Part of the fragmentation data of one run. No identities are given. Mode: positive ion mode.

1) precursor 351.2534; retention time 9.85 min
105.0699 39
119.0856 48
147.1168 42
159.1169 42
161.1325 62
171.1168 40
175.1486 56
241.1951 71
259.2057 100
351.2523 47

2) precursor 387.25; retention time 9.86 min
95.0855 23
119.0857 29
133.1011 30
157.1013 28
159.1168 25
309.1839 23
355.1910 28
369.2058 27
369.2801 30
387.2544 100

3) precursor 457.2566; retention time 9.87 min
81.0701 5
85.1014 5
95.0856 7
98.9842 4
109.1012 5
123.1169 3
155.0105 12
211.2056 3
285.2422 100
421.2344 6

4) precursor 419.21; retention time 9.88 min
81.0698 63
93.0696 62
95.0852 74
105.0695 68
109.1007 67
119.0850 86
121.1006 100
133.1006 87
161.0952 66
383.1818 80

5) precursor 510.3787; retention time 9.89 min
104.1071 22
109.1012 3
121.1015 2
133.1016 2
184.0737 4
196.1338 8
456.3499 2
474.3563 6
492.3687 31
510.3798 100

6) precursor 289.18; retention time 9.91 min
109.1014 25
145.1014 22
159.1172 21
187.1122 29
229.1226 27
229.1588 23
231.1384 33
257.1142 21
271.1694 53
289.1790 100

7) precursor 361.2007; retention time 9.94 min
95.0856 15
133.1012 15
135.0804 15
171.1170 17
185.1327 15
283.1687 20
301.1801 16
311.1649 15
329.1740 18
361.1994 100

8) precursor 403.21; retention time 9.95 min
95.0856 9
105.0697 11
107.0856 9
119.0856 11
133.1010 9
145.1012 8
159.1171 11
325.1794 9
371.1841 8
403.2089 100

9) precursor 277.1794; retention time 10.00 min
137.0597 3
147.0442 85
165.0548 100
203.1068 23
221.1176 46
245.1536 3
259.1694 7
277.1794 7

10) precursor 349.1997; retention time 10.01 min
95.0857 19
107.0852 20
109.1011 18
119.0859 19
121.1012 19
145.1012 18
257.1533 20
313.1775 19
331.2275 20
349.2028 100

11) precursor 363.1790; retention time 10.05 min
95.0855 16
119.0852 17
145.1014 15
157.1017 14
175.1116 14
271.1689 14
303.1570 19
331.1909 20
345.2064 18
363.1786 100

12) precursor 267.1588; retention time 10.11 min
81.0702 8
95.0855 6
109.0649 10
133.1015 9
147.1168 6
151.0755 12
193.1224 100
207.1379 7
235.1327 13
267.1561 20

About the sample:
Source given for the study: environmental samples
Mass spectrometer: Q Exactive
Latitude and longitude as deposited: 34.85 N, 121.48 W
Extract: PPL solid-phase extraction, methanol elution
Method: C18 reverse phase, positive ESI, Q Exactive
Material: seawater dissolved organic matter
Dataset: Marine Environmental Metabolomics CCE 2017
